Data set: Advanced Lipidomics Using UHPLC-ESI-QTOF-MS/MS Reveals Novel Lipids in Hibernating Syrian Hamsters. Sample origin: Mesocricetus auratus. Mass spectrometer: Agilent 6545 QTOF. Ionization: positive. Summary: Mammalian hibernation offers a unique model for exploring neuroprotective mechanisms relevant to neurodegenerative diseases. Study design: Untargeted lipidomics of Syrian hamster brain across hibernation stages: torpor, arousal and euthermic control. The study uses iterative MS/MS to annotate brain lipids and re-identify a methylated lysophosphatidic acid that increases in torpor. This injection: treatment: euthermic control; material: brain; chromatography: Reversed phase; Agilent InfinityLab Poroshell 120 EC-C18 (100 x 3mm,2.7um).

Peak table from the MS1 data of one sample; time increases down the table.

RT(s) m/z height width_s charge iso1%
775 852.766 7.2e2 22 - -
776 894.795 1.2e3 31 - -
776 726.660 8.8e2 22 - -
776 1054.819 8.2e2 7 - -
776 895.770 7.9e2 13 - -
776 117.147 6.9e2 33 - -
776 103.956 6.5e2 9 - -
776 680.480 5.3e2 8 - -
777 110.084 8.8e2 10 - -
777 808.781 7.0e2 4 - -
777 698.644 6.9e2 7 - -
777 1058.858 6.6e2 5 - -
777 225.135 6.4e2 21 - -
777 361.223 6.4e2 10 - -
777 270.000 6.3e2 25 - -
778 738.743 2.4e3 7 1 48
778 831.718 2.0e3 11 1 51
778 962.910 1.6e3 8 1 90
778 419.275 9.1e2 337 - -
778 909.800 9.0e2 17 - -
778 790.692 8.4e2 8 1 63
778 187.032 5.9e2 13 - -
778 481.024 5.1e2 27 - -
779 782.770 1.8e3 8 1 68
779 724.720 1.3e3 15 1 57
779 667.652 1.2e3 21 - -
779 746.699 1.0e3 4 - -
779 1005.951 9.4e2 13 - -
779 199.187 8.6e2 126 - -
779 858.731 7.5e2 16 - -
779 212.201 7.5e2 19 - -
779 621.619 7.0e2 11 - -
779 318.278 6.2e2 14 - -
779 813.011 5.8e2 6 - -
780 1425.389 3.4e3 4 1 107
780 1424.388 2.4e3 4 - -
780 767.690 1.7e3 26 - -
780 357.147 1.6e3 347 - -
780 711.661 1.5e3 7 - -
780 712.655 1.1e3 6 - -
780 670.629 9.8e2 17 - -
780 750.742 5.9e2 11 - -
780 931.805 5.7e2 10 - -
781 907.807 2.0e3 20 1 63
781 603.534 1.6e3 5 - -
781 876.860 1.1e3 13 1 76
781 393.298 6.8e2 77 - -
781 484.412 5.2e2 22 - -
782 856.723 1.2e3 19 - -
782 794.711 9.8e2 20 - -
782 867.778 8.3e2 11 - -
782 689.522 5.7e2 7 - -
782 378.331 5.6e2 8 - -
783 935.780 2.6e3 6 1 63
783 857.729 1.5e3 13 - -
783 1406.449 1.4e3 4 1 114
783 1041.829 1.3e3 11 1 52
783 752.676 8.7e2 12 - -
783 894.754 7.8e2 6 - -
783 1004.803 5.9e2 9 - -
783 144.102 5.9e2 11 - -
784 370.991 9.2e2 273 - -
784 681.651 8.5e2 24 - -
784 621.520 5.4e2 15 - -
785 819.718 3.0e3 10 1 49
785 680.676 1.7e3 19 1 37
785 778.691 1.2e3 13 - -
785 184.133 7.3e2 23 - -
785 877.655 7.1e2 12 - -
785 427.389 7.0e2 23 - -
785 297.986 6.6e2 11 - -
785 133.086 6.5e2 21 - -
785 1030.820 5.8e2 7 - -
786 226.990 1.2e3 29 - -
786 364.342 9.0e2 318 - -
786 964.799 8.9e2 8 - -
786 923.770 8.1e2 14 - -
786 444.309 5.8e2 16 - -
786 689.021 5.7e2 5 - -
786 224.212 5.6e2 10 - -
787 392.990 1.0e3 50 - -
787 337.179 8.9e2 121 - -
787 319.284 7.4e2 67 - -
787 783.647 7.0e2 7 - -
787 221.117 6.7e2 34 - -
787 703.538 5.7e2 13 - -
787 273.184 5.5e2 14 - -
788 679.670 3.0e3 22 - -
788 845.733 1.8e3 12 1 69
788 804.706 7.7e2 6 - -
788 969.716 6.9e2 7 - -
788 454.373 6.7e2 11 - -
788 165.138 6.6e2 10 - -
788 758.986 6.4e2 36 - -
788 790.587 6.0e2 21 - -
789 1499.408 2.5e3 5 1 107
789 1498.407 1.7e3 4 - -
789 963.796 1.3e3 10 - -
789 948.785 1.3e3 8 1 69
789 752.759 1.2e3 7 1 58
789 796.785 1.2e3 9 1 60
789 953.742 8.6e2 8 - -
790 761.602 9.7e2 13 - -
791 740.675 2.9e3 9 1 52
791 745.631 1.3e3 6 - -
791 764.759 1.1e3 13 - -
791 824.760 6.1e2 6 - -
791 682.652 6.0e2 15 - -
791 725.674 5.8e2 4 - -
792 1112.903 8.8e2 8 1 92
792 788.616 6.6e2 21 - -
792 117.147 5.9e2 28 - -
792 558.440 5.7e2 6 - -
793 807.718 4.5e3 10 1 49
793 766.692 2.0e3 9 - -
793 771.647 8.9e2 12 - -
793 372.324 8.0e2 29 - -
793 110.084 7.9e2 14 - -
793 787.621 6.7e2 7 - -
793 484.384 5.8e2 28 - -
793 813.009 5.5e2 12 - -
793 937.847 5.4e2 7 - -
794 870.740 1.9e3 16 1 71
794 875.695 1.1e3 15 1 74
794 924.014 9.8e2 66 - -
794 891.669 9.0e2 18 1 65
794 635.634 7.0e2 19 - -
794 409.001 6.5e2 12 - -
794 177.014 6.3e2 14 - -
794 521.336 6.1e2 12 - -
794 283.012 5.7e2 12 - -
794 333.299 5.5e2 17 - -
795 877.844 2.1e3 10 1 62
795 226.988 1.4e3 12 - -
795 366.996 9.6e2 330 - -
795 371.228 7.1e2 87 - -
796 792.707 2.9e3 8 1 63
796 813.636 1.1e3 15 1 43
796 1086.887 9.4e2 11 1 79
796 440.358 5.4e2 21 - -
797 951.755 1.8e3 5 1 80
797 197.081 1.5e3 4 - -
797 226.993 1.1e3 10 - -
797 797.662 1.0e3 12 1 81
797 959.837 7.4e2 5 - -
797 466.370 6.7e2 59 - -
797 852.782 6.5e2 16 - -
797 528.410 5.5e2 12 - -
797 154.141 5.4e2 6 - -
798 818.722 1.5e3 12 - -
798 695.672 1.3e3 23 - -
798 935.839 1.1e3 22 - -
798 889.709 7.3e2 14 - -
798 103.955 6.2e2 25 - -
798 586.462 5.1e2 8 - -
799 925.780 4.8e3 16 1 68
799 859.749 4.1e3 12 1 60
799 1613.452 3.1e3 5 1 157
799 312.363 1.2e3 242 - -
799 1572.423 1.0e3 4 1 138
799 823.678 7.4e2 11 - -
799 839.653 6.8e2 7 - -
799 453.166 6.3e2 28 - -
800 766.775 2.5e3 7 1 50
800 896.770 2.0e3 7 1 81
800 901.725 1.3e3 5 1 77
800 917.699 1.0e3 4 - -
800 1005.952 9.9e2 17 - -
800 338.255 8.6e2 331 - -
800 296.295 6.1e2 10 - -
800 621.520 5.6e2 14 - -
801 693.686 3.8e3 21 1 52
801 754.691 2.7e3 12 1 51
801 905.684 6.7e2 21 - -
801 753.755 6.6e2 6 - -
801 599.461 6.5e2 61 - -
801 465.333 6.5e2 41 - -
801 528.437 6.1e2 9 - -
801 381.340 5.8e2 29 - -
802 992.831 4.9e3 10 1 34
802 100.113 1.9e3 288 - -
802 965.812 1.8e3 12 - -
802 749.641 1.8e3 5 1 48
802 810.801 1.6e3 9 1 56
802 950.802 1.5e3 11 - -
802 775.621 8.1e2 12 - -
802 936.843 8.1e2 36 - -
802 652.655 6.7e2 19 - -
802 698.663 6.6e2 6 - -
802 778.775 6.4e2 9 - -
802 760.652 6.4e2 11 - -
802 374.327 6.3e2 57 - -
803 885.762 1.8e3 15 1 55
803 739.691 1.7e3 6 - -
803 1032.836 1.1e3 10 1 84
803 1006.956 8.4e2 34 - -
803 329.019 6.1e2 40 - -
804 904.891 2.1e3 8 1 59
804 707.702 1.9e3 19 1 54
804 132.138 6.9e2 22 - -
804 801.637 6.7e2 11 - -
804 921.823 6.0e2 7 - -
804 477.031 5.8e2 13 - -
804 270.967 5.6e2 7 - -
804 950.894 5.4e2 18 - -
804 343.131 5.2e2 10 - -
805 780.708 2.1e3 12 - -
805 785.662 8.5e2 11 - -
805 188.965 6.7e2 56 - -
805 181.170 6.4e2 13 - -
805 558.439 5.8e2 8 - -
805 240.153 5.4e2 18 - -
806 966.816 1.2e3 10 - -
806 971.730 8.9e2 9 - -
806 365.106 7.2e2 37 - -
807 806.723 2.3e3 13 - -
807 951.805 1.1e3 11 - -
807 955.757 1.1e3 9 - -
807 919.700 9.3e2 18 - -
807 122.097 7.5e2 5 - -
807 498.401 6.9e2 21 - -
808 811.679 1.4e3 13 1 49
808 827.652 1.2e3 11 1 62
808 116.107 7.4e2 38 - -
809 741.654 2.6e3 6 1 60
809 443.345 1.1e3 267 - -
809 550.628 7.4e2 30 - -
809 904.726 6.8e2 11 - -
809 673.026 6.3e2 28 - -
809 864.845 5.9e2 4 - -
810 1688.471 3.2e3 5 1 108
810 873.766 2.6e3 18 1 82
810 1687.471 1.7e3 5 - -
810 832.739 1.2e3 12 - -
810 1648.445 1.1e3 4 1 107
810 323.163 9.2e2 330 - -
810 212.201 9.1e2 282 - -
810 154.141 7.3e2 20 - -
810 436.384 6.6e2 5 - -
810 409.003 6.6e2 14 - -
810 700.624 6.5e2 4 - -
810 837.694 6.5e2 7 - -
810 800.974 6.1e2 48 - -
810 810.972 5.1e2 8 - -
812 298.347 8.3e2 291 - -
812 109.102 6.0e2 10 - -
812 481.024 5.7e2 29 - -
812 705.014 5.7e2 8 - -
812 965.880 5.3e2 10 - -
812 383.028 5.2e2 8 - -
813 780.789 1.3e3 9 1 55
813 776.573 5.8e2 6 - -
814 773.661 2.4e3 10 1 70
814 789.636 2.3e3 8 1 46
814 709.683 1.3e3 26 1 51
814 765.577 8.5e2 327 - -
814 172.096 7.3e2 57 - -
814 240.154 6.5e2 5 - -
814 485.441 6.2e2 9 - -
815 1015.864 1.3e3 13 1 76
815 792.790 1.0e3 11 1 61
815 185.168 9.0e2 44 - -
815 753.706 8.3e2 5 - -
815 433.284 8.3e2 319 - -
815 824.816 7.0e2 7 - -
815 150.127 6.5e2 25 - -
815 280.996 5.1e2 7 - -
816 285.335 1.1e3 78 - -
816 452.993 8.6e2 98 - -
816 162.112 6.9e2 24 - -
817 794.723 4.0e3 10 - -
817 953.813 1.7e3 22 - -
817 799.678 1.6e3 10 1 55
817 128.126 1.1e3 10 - -
818 815.652 1.6e3 12 1 69
818 429.377 1.2e3 353 - -
818 227.000 8.1e2 8 - -
818 496.983 6.0e2 7 - -
818 484.411 5.7e2 19 - -
819 721.717 2.3e3 23 1 58
819 963.812 1.8e3 6 1 65
819 872.770 1.7e3 8 - -
819 327.002 1.1e3 261 - -
819 893.698 9.1e2 9 - -
819 132.139 8.7e2 9 - -
819 699.639 7.9e2 5 - -
819 847.821 7.3e2 12 - -
819 187.032 6.4e2 12 - -
819 699.595 6.0e2 22 - -
820 898.784 5.0e3 6 1 65
820 820.738 4.4e3 11 - -
820 905.875 3.2e3 8 1 66
820 903.739 3.0e3 7 1 57
820 919.714 2.5e3 7 1 57
820 937.799 1.9e3 5 1 68
820 825.694 1.8e3 11 1 68
820 841.667 1.7e3 11 1 57
820 877.726 9.9e2 8 1 60
820 117.147 8.6e2 108 - -
820 333.299 6.4e2 10 - -
820 409.002 5.8e2 4 - -
820 443.012 5.4e2 16 - -
821 851.709 8.4e2 16 1 70
821 867.683 7.0e2 14 - -
821 550.989 5.6e2 8 - -
822 846.754 2.0e3 14 - -
822 954.817 1.1e3 25 - -
822 703.537 5.9e2 28 - -
822 356.332 5.7e2 29 - -
822 882.979 5.4e2 10 - -
823 608.385 9.7e2 350 - -
823 878.827 7.6e2 6 - -
823 383.329 6.2e2 12 - -
823 297.986 5.2e2 9 - -
823 680.480 5.2e2 23 - -
824 122.097 5.2e2 9 - -
825 758.987 6.7e2 267 - -
825 522.954 6.4e2 22 - -
825 167.964 6.4e2 31 - -
825 228.196 5.7e2 26 - -
826 723.699 1.5e3 18 1 50
826 251.184 6.2e2 14 - -
826 949.882 6.1e2 39 - -
826 339.038 5.3e2 11 - -
827 787.678 2.5e3 13 1 55
827 794.807 1.9e3 13 1 57
827 140.143 1.2e3 351 - -
827 838.832 8.1e2 9 - -
827 138.092 6.7e2 26 - -
827 168.149 5.7e2 24 - -
827 392.355 5.5e2 21 - -
828 803.652 2.3e3 12 1 54
828 128.126 1.2e3 15 - -
828 1113.952 6.6e2 5 1 99
828 689.524 6.5e2 59 - -
828 697.654 6.4e2 36 - -
829 767.723 3.0e3 5 1 52
829 726.697 1.1e3 5 - -
829 731.650 8.7e2 5 - -
829 963.870 7.8e2 38 - -
829 181.170 7.0e2 82 - -
829 449.035 6.6e2 66 - -
829 537.528 6.3e2 8 - -
829 361.223 5.9e2 34 - -
829 296.295 5.7e2 9 - -
829 320.293 5.7e2 9 - -
830 808.738 3.4e3 14 - -
830 829.667 1.4e3 14 1 63
830 908.832 9.1e2 9 1 85
830 256.299 5.5e2 16 - -
831 813.694 1.7e3 15 1 54
831 932.921 1.2e3 11 1 77
832 834.754 2.7e3 13 - -
832 839.710 1.4e3 15 1 52
832 855.683 1.2e3 13 1 52
832 926.801 9.5e2 11 - -
832 737.713 8.6e2 37 - -
832 736.741 7.2e2 15 - -
832 993.844 7.2e2 11 - -
832 773.643 5.9e2 16 - -
832 343.131 5.6e2 22 - -
832 379.281 5.4e2 23 - -
832 334.223 5.2e2 12 - -
832 554.943 5.2e2 7 - -
833 927.809 1.2e3 13 1 56
833 931.755 1.0e3 8 1 58
833 177.014 7.7e2 33 - -
833 1019.966 6.4e2 16 - -
833 240.154 6.1e2 41 - -
833 484.384 5.8e2 10 - -
833 922.866 5.6e2 22 - -
833 430.292 5.2e2 8 - -
834 948.779 9.8e2 4 1 67
834 964.873 7.6e2 32 - -
835 735.733 1.2e3 17 - -
835 860.769 9.9e2 15 - -
835 132.139 8.4e2 259 - -
835 892.877 8.1e2 11 1 79
835 215.983 7.2e2 96 - -
835 936.903 6.5e2 8 - -
835 738.718 6.3e2 20 - -
835 737.541 5.3e2 38 - -
836 991.901 6.5e2 11 1 78
836 977.884 5.5e2 23 - -
836 550.989 5.3e2 12 - -
837 284.331 4.1e3 438 - -
837 172.096 7.3e2 169 - -
837 381.340 6.4e2 31 - -
837 965.857 5.9e2 7 - -
838 105.029 4.6e3 350 - -
838 270.000 8.3e2 66 - -
838 101.060 5.6e2 13 - -
838 351.194 5.5e2 18 - -
838 453.165 5.4e2 44 - -
839 188.965 8.5e2 259 - -
839 477.368 7.8e2 282 - -
840 702.975 7.4e2 7 - -
840 465.389 6.6e2 5 - -
840 300.289 5.8e2 34 - -
840 329.019 5.7e2 37 - -
